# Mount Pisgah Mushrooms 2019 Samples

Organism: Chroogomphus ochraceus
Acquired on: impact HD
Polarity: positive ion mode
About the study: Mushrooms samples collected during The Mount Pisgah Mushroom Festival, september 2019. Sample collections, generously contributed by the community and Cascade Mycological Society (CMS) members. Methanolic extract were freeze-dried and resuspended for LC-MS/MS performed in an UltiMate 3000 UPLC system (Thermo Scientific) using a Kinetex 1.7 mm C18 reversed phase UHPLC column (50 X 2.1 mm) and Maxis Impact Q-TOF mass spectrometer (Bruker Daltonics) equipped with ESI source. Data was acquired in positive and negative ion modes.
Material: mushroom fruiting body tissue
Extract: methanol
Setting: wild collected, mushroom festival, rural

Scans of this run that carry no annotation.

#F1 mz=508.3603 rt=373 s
#mz	rel. int. %
93.0396	3
109.0728	5
119.0608	4
135.0917	5
158.9787	3
189.1424	3
191.1583	13
197.0191	4
202.0266	12
210.0256	4
246.0216	100
247.0239	14
249.0234	3
256.2469	7
283.2505	10
316.0717	7
443.2145	3
462.2883	5
506.2767	5
506.4016	3

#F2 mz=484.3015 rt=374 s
#mz	rel. int. %
150.0311	4
178.0285	43
179.0322	5
180.0448	3
196.0410	5
224.0378	100
225.0410	12

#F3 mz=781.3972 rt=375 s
#mz	rel. int. %
135.0914	3
184.0528	100
185.0564	5
207.9802	5
499.1678	2
599.5068	13
600.5082	4
721.3750	4
723.3934	4
749.3690	7
750.3766	4
779.3808	7
781.3956	13

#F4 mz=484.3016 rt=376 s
#mz	rel. int. %
81.0375	2
135.0909	2
150.0316	6
151.0163	2
178.0282	42
179.0314	3
180.0445	4
196.0411	5
224.0379	100
225.0419	15
226.0435	3
331.1779	4
425.2546	3

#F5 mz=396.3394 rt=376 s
#mz	rel. int. %
81.0373	5
83.0534	4
86.0643	100
87.0689	11
107.0555	8
109.0728	11
121.0742	11
132.0751	89
133.0782	6
135.0929	6

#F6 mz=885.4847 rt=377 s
#mz	rel. int. %
93.0393	26
95.0556	25
105.0405	15
107.0568	44
109.0726	42
119.0576	20
121.0739	32
133.0749	34
135.0911	100
136.0943	13
145.0770	21
147.0922	41
149.1081	28
159.0935	25
161.1093	23
173.1106	25
175.1258	25
177.1423	23
187.1279	23
189.1431	35
199.1288	13
201.1441	36
203.1604	39
213.1435	13
215.1609	33
243.1578	24
271.1559	39
357.0496	35
547.2310	22
549.2457	13
575.2632	17
715.4031	19
719.4302	19
747.4282	21
765.4402	39
766.4406	19

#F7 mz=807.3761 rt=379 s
#mz	rel. int. %
135.0904	5
146.9580	6
149.1098	3
184.0522	8
207.9794	4
273.1654	3
306.0378	4
327.1816	2
331.1788	2
341.1216	7
361.0941	2
397.1931	5
429.1554	2
433.1577	7
434.1586	2
475.1678	6
476.1782	2
489.1893	3
497.1575	5
498.1527	2
501.1869	9
502.1919	4
557.1779	25
558.1790	9
559.2031	2
591.3252	3
599.2574	4
625.5239	2
747.3529	16
748.3520	8
749.3599	2
749.5089	3
779.3714	2
789.4442	4
804.4212	2
807.3754	100

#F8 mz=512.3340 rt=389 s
#mz	rel. int. %
152.0090	2
164.0117	5
178.0642	4
206.0630	31
207.0651	2
208.0780	3
224.0747	3
252.0706	100
253.0760	13
254.0782	3
256.2496	5
257.2579	2
266.0866	2
283.2524	2

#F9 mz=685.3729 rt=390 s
#mz	rel. int. %
107.0552	4
123.0536	4
145.0775	5
174.9785	32
175.9834	5
245.1793	4
271.1525	8
273.1678	39
274.1724	8
295.0816	5
307.0818	4
319.2881	4
331.1752	32
332.1819	8
355.1116	9
367.1055	12
375.1501	8
377.1610	11
378.1677	4
425.1852	15
426.1936	6
435.1716	78
436.1776	23
437.1858	16
438.1827	7
483.1936	22
484.1984	6
491.2068	4
495.1940	9
605.3199	5
622.0267	14
625.3585	11
626.3566	6
644.3138	7
683.3639	5
685.3707	100

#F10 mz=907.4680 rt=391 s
#mz	rel. int. %
133.0740	10
135.0899	7
149.1089	7
174.9825	6
175.0345	9
184.0518	14
191.1556	8
201.1476	7
203.1589	7
215.1583	7
300.1234	10
339.0014	8
413.1850	10
437.1978	7
451.1654	7
537.2471	6
567.2384	17
596.2360	6
627.2604	25
657.2580	13
741.4541	11
745.3865	7
756.4115	7
803.4413	6
843.3938	7
845.4229	8
847.4454	20
848.4433	17
875.4310	11
876.4426	8
886.4877	11
888.4668	7
903.5053	29
904.5125	56
905.4452	62
907.4671	100

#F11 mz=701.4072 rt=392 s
#mz	rel. int. %
81.0359	20
83.0533	9
93.0382	11
95.0546	27
107.0561	12
109.0735	22
121.0736	16
123.0889	23
133.0735	14
135.0901	16
137.1062	11
147.0935	18
149.1089	20
161.1109	17
175.1232	10
189.1448	11
191.1590	20
205.1048	9
213.1415	9
227.1623	12
245.1738	24
263.2226	19
264.2246	10
273.1717	35
274.1705	11
338.2647	11
561.4833	11
573.3210	9
575.4999	24
576.5058	12
599.5016	22
600.5057	100
601.5137	44
602.5165	9
655.4037	13
683.3929	10

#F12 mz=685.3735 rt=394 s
#mz	rel. int. %
174.9789	30
175.9821	3
241.0316	5
329.1618	10
330.1623	2
331.1768	36
332.1802	8
341.1618	14
342.1652	4
343.1744	2
367.1774	9
368.1800	2
373.1349	2
377.1632	7
379.1816	2
399.0957	3
433.1566	13
434.1624	3
435.1708	3
483.1936	13
484.1990	3
493.1793	93
494.1814	25
495.1893	13
591.2932	3
605.3137	2
622.0315	2
625.3483	3
685.3729	100

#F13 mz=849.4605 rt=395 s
#mz	rel. int. %
135.0916	1
521.2167	2
531.1931	1
579.2343	2
581.2495	3
582.2538	2
585.2454	1
597.2452	16
598.2485	6
599.2584	3
625.2379	1
639.2554	1
645.2690	1
657.2674	42
658.2708	17
659.2713	4
727.4423	1
729.4305	1
771.4278	2
772.4310	1
787.4615	2
788.4588	1
789.4370	12
790.4373	5
791.4449	2
817.4333	1
831.4520	8
832.4505	3
833.4514	1
849.4604	100

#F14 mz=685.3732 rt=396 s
#mz	rel. int. %
81.0368	5
123.0159	7
123.0928	5
133.0741	6
139.1235	5
174.9775	38
191.1590	8
251.1050	6
277.1264	5
300.2813	5
329.1579	5
331.1776	39
332.1816	11
341.1663	9
355.1180	5
367.1783	7
377.1621	17
433.1586	11
435.1717	14
437.1842	6
483.1936	17
493.0429	5
493.1790	100
494.1796	26
495.2020	15
527.2859	5
584.4706	5
622.0355	10
683.3383	8
683.3810	7
685.3727	95

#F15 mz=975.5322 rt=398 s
#mz	rel. int. %
109.0746	1
119.0562	1
133.0755	1
149.1082	1
161.1103	1
189.1452	1
243.1955	1
331.1787	1
491.2397	1
521.2250	1
543.2253	1
581.2505	3
582.2526	2
585.2461	1
597.2493	10
598.2537	4
599.2592	2
625.2373	2
645.2720	2
657.2687	39
658.2726	15
659.2789	6
660.2850	2
855.4929	3
856.4990	1
898.5064	1
899.5389	2
913.5316	1
915.5097	8
916.5163	6
917.5217	3
957.5182	4
958.5118	2
959.5255	2
973.5183	1
975.5304	100

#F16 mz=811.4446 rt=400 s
#mz	rel. int. %
109.0705	6
135.0931	6
146.9575	6
173.1143	4
174.9778	7
184.0525	100
185.0566	5
203.1566	4
207.9806	12
331.1719	7
332.1783	3
341.2360	15
342.2384	4
433.1533	6
483.1897	7
493.1796	28
493.2570	10
494.1852	11
494.2588	4
495.1938	4
503.2291	5
505.2476	5
549.1776	3
559.1919	9
603.5266	5
625.5167	7
626.5173	5
749.3646	7
751.4225	5
763.4302	5
808.4580	5
808.5809	11
809.3907	28
809.4588	7
809.5876	6
811.4418	51

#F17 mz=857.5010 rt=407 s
#mz	rel. int. %
81.0391	10
83.0532	8
93.0382	8
95.0544	17
107.0579	9
109.0722	17
119.0581	15
121.0743	12
123.0903	13
133.0751	10
135.0915	32
136.0960	7
137.1089	8
147.0930	11
149.1053	12
161.1100	13
163.1273	10
175.1251	11
177.1444	10
184.0534	100
185.0554	9
189.1440	11
191.1585	9
201.1441	9
203.1603	22
213.1478	6
289.0219	11
290.0256	7
327.0349	20
329.0540	9
517.2163	11
653.3489	7
735.4364	29
736.4360	8
737.4530	6
854.4528	8

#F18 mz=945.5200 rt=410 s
#mz	rel. int. %
123.0868	3
135.0929	4
146.9588	3
184.0518	5
203.1598	4
257.2103	3
341.2399	5
370.2025	8
465.2548	5
485.2209	3
501.2194	6
543.2305	5
545.2591	6
567.2357	14
568.2394	5
599.2631	10
600.2607	3
627.2565	23
627.3734	4
628.2607	7
628.3605	3
629.2578	3
721.4843	3
727.4705	3
741.4374	3
780.5501	8
781.5643	5
825.4754	5
857.5056	3
883.4831	5
885.4984	25
886.5029	17
887.4921	4
942.7546	3
943.5007	27
945.5172	100

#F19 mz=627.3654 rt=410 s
#mz	rel. int. %
174.9785	62
175.9830	3
186.9781	2
188.9951	3
241.0301	11
267.0504	2
271.1534	4
273.1679	12
274.1687	2
282.2657	2
283.1538	11
284.1556	3
341.0879	8
355.1005	3
367.1794	22
368.1815	4
375.1498	11
376.1531	3
377.1632	13
378.1673	5
379.1803	6
425.1868	9
435.1711	100
436.1756	36
437.1828	8
438.1891	2
531.3975	2
533.2833	3
547.2991	2
567.3445	4
624.0308	8
627.3645	79

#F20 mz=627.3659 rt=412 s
#mz	rel. int. %
105.0382	2
147.0903	3
174.9784	75
175.9794	3
188.9948	4
191.1606	3
192.9869	3
241.0312	9
267.0499	5
271.1523	3
273.1668	24
274.1700	7
281.1196	3
282.2643	3
283.1527	9
293.0701	2
297.0993	6
341.0895	7
355.1053	5
367.1782	20
368.1750	2
375.1482	10
376.1511	5
377.1646	24
378.1669	5
379.1790	5
425.1885	10
426.1921	3
431.2219	2
435.1716	100
436.1772	28
437.1830	13
531.4008	4
533.2879	3
624.0388	9
627.3651	69

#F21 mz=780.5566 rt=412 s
#mz	rel. int. %
86.0648	6
146.9574	25
164.9715	2
184.0523	100
185.0554	5
207.9783	9
575.5019	11
576.5068	5
597.4818	21
598.4873	8
599.4998	9
600.5029	2
721.4822	18
722.4820	8
723.4838	4
780.5562	28

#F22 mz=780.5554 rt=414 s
#mz	rel. int. %
86.0642	3
146.9572	22
184.0522	100
185.0572	4
207.9809	10
465.2336	2
575.4999	9
576.5076	6
577.5182	2
597.4843	20
598.4884	9
599.5043	6
721.4798	12
722.4822	6
723.4861	3
780.5535	24

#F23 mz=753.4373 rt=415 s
#mz	rel. int. %
124.9718	3
174.9782	11
184.0526	100
273.1682	7
341.2336	18
342.2377	5
375.1450	3
425.1863	4
435.1718	31
436.1762	7
437.1824	3
493.2494	8
494.2537	2
503.2379	7
505.2462	2
565.3867	3
599.5015	12
600.5076	4
635.4632	4
663.3609	3
693.4140	2
753.4370	37

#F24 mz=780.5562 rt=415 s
#mz	rel. int. %
146.9576	22
184.0523	100
185.0556	2
207.9789	11
575.5004	9
576.5061	4
577.5085	3
597.4850	22
598.4865	9
599.4992	6
721.4808	17
722.4849	8
723.4879	2
780.5543	25

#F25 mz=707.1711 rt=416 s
#mz	rel. int. %
73.0123	2
95.0556	2
109.0732	4
121.0747	2
123.0128	2
123.0865	2
133.0743	2
135.0907	2
149.1111	2
161.1077	2
167.0350	2
187.1250	2
197.0591	2
225.0460	3
277.2053	3
284.9946	3
299.0462	2
355.0662	2
356.0593	4
357.0498	3
358.0522	2
435.2104	2
449.2017	2
451.1659	3
495.2524	2
551.3306	4
589.5109	2
607.3888	3
613.4786	6
622.0272	4
663.4553	2
693.4510	4
704.4337	3
705.3518	3
705.4966	2
707.1700	100

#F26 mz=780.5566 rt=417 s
#mz	rel. int. %
86.0657	2
146.9574	23
184.0524	100
185.0558	3
207.9796	11
575.5070	9
576.5048	4
597.4839	19
598.4869	6
599.4982	6
721.4794	17
722.4880	7
780.5535	21

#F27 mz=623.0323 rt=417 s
#mz	rel. int. %
289.9297	4
309.9393	4
331.9429	10
333.9348	4
351.9523	4
393.9618	16
413.9679	9
415.9627	9
455.9796	15
475.9884	11
477.9847	26
478.9849	5
540.0045	71
541.0078	6
558.0142	28
623.0320	100

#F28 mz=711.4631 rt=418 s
#mz	rel. int. %
95.0550	5
105.0411	3
107.0559	4
109.0726	10
119.0576	3
121.0743	5
123.0903	3
135.0918	5
137.1059	7
149.1123	7
191.1592	8
203.1613	3
239.2222	6
245.2141	3
257.1766	3
263.2239	9
277.2039	6
306.2686	4
337.2646	5
435.2141	3
451.1643	3
491.2348	4
492.2365	3
495.2771	2
551.3302	3
575.5019	100
576.5049	5
599.5031	19
600.5053	4
607.3865	5
613.4781	7
614.4878	4
622.0251	4
693.4506	5
708.1791	8
709.1717	7

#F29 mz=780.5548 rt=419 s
#mz	rel. int. %
124.9723	3
146.9569	19
184.0523	100
185.0566	4
207.9807	7
575.5039	9
576.5103	3
597.4839	19
598.4894	8
599.4956	4
721.4817	13
722.4886	4
723.4886	2
780.5549	20

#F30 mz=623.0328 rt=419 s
#mz	rel. int. %
125.9654	5
269.9165	5
291.9240	5
311.9405	4
331.9444	13
351.9520	6
354.9305	4
391.9695	5
393.9640	19
395.9568	6
413.9671	13
415.9711	6
455.9804	14
475.9877	12
477.9826	30
540.0029	91
541.0023	9
558.0135	22
623.0314	100

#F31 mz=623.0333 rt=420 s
#mz	rel. int. %
282.2665	4
287.9318	5
290.9116	4
300.2737	5
331.9431	6
333.9369	4
351.9485	4
352.9417	4
373.9585	5
393.9621	19
413.9671	9
415.9642	10
455.9797	14
475.9868	12
477.9836	28
540.0046	83
541.0106	12
558.0143	31
621.4163	6
623.0309	100

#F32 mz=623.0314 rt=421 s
#mz	rel. int. %
289.9283	4
331.9411	9
351.9504	5
391.9693	4
393.9625	18
413.9668	16
415.9654	12
455.9785	15
457.9742	10
475.9877	16
477.9864	32
540.0042	89
541.0016	9
558.0152	34
623.0301	100

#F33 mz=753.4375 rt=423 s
#mz	rel. int. %
86.0655	2
174.9779	9
184.0525	100
331.1764	5
341.1621	5
433.1570	5
435.2457	3
493.1799	29
494.1848	10
495.1858	2
599.5067	12
600.5070	4
753.4376	33

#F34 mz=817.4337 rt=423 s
#mz	rel. int. %
118.0585	5
123.0281	6
124.0124	5
124.9746	4
184.0520	96
185.0528	11
243.0493	4
329.0904	7
341.2440	7
361.0891	7
363.0360	6
409.1913	7
472.2081	5
501.2170	6
521.2285	5
553.2140	4
561.3218	8
562.3245	14
565.2165	21
575.5005	10
599.4973	11
600.5004	4
601.5045	5
603.5367	5
625.2379	39
626.2414	21
627.2470	6
648.3591	5
757.4040	11
758.4239	10
814.5439	5
814.6334	6
815.4539	8
815.5667	7
815.6208	5
817.4344	100

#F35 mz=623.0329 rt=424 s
#mz	rel. int. %
289.9294	4
290.9144	4
300.2792	5
331.9423	13
351.9507	6
373.9529	6
393.9626	9
395.9595	7
413.9657	9
415.9658	12
455.9853	18
457.9830	8
475.9882	12
477.9859	27
478.9825	5
493.9993	5
540.0038	81
541.0068	13
558.0141	22
577.3289	4
623.0337	100

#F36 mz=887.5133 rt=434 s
#mz	rel. int. %
105.0403	7
121.0732	8
184.0529	33
251.1066	6
267.9894	10
323.1370	8
341.2368	7
461.2085	8
567.2365	13
587.5463	11
599.2531	12
599.5082	12
600.5084	6
601.5130	6
603.5260	8
621.4797	17
623.4953	6
627.2527	15
628.2587	11
717.4481	9
717.4965	6
718.4520	9
719.3690	6
719.4666	26
721.4603	7
741.4461	15
742.4825	6
767.4454	6
827.4931	16
828.4929	11
884.7068	6
885.4865	20
885.5740	6
885.6232	6
885.7422	7
887.5065	100

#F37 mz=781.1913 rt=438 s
#mz	rel. int. %
86.0656	4
146.9568	8
184.0524	100
185.0545	4
207.9791	5
357.0569	2
575.5040	3
597.4844	10
598.4858	4
599.4979	2
721.4769	7
781.1917	57

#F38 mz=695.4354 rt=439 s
#mz	rel. int. %
95.0559	4
109.0722	5
120.9388	5
121.0735	5
174.9785	97
188.9948	8
239.2205	4
241.0302	6
263.2226	4
341.2339	49
342.2385	12
351.2195	18
352.2224	5
367.1786	28
377.1635	40
378.1693	9
409.1515	6
443.2137	11
445.2292	5
493.2505	12
494.2598	4
503.2379	82
504.2403	35
505.2454	7
575.4990	19
576.5081	9
577.5129	7
595.4674	4
597.4825	25
598.4937	12
599.5024	28
600.5134	9
622.0260	6
635.4081	11
636.4136	5
695.4310	100

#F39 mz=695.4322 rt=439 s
#mz	rel. int. %
81.0376	6
120.9399	7
174.9788	86
175.9835	7
188.9951	6
192.9902	5
241.0303	10
263.2217	5
297.0945	6
339.2198	5
341.2350	59
342.2379	13
351.2186	14
367.1791	22
368.1835	7
377.1641	52
378.1676	10
379.1771	9
423.1752	5
433.2240	5
435.1659	6
443.2166	6
493.2512	18
503.2380	59
504.2411	26
505.2499	11
575.5032	14
576.5057	7
597.4835	14
598.4896	10
599.5003	16
600.5040	7
615.3693	4
635.4023	7
636.4130	6
695.4320	100

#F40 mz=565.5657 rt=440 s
#mz	rel. int. %
122.0709	3
137.0313	3
281.2817	18
282.2654	100
283.2682	19
284.2722	3
299.2926	26
300.2977	4
309.3155	23
310.2987	88
311.3004	23
312.3043	3
327.3264	31
328.3303	4
562.3976	2
565.5618	9
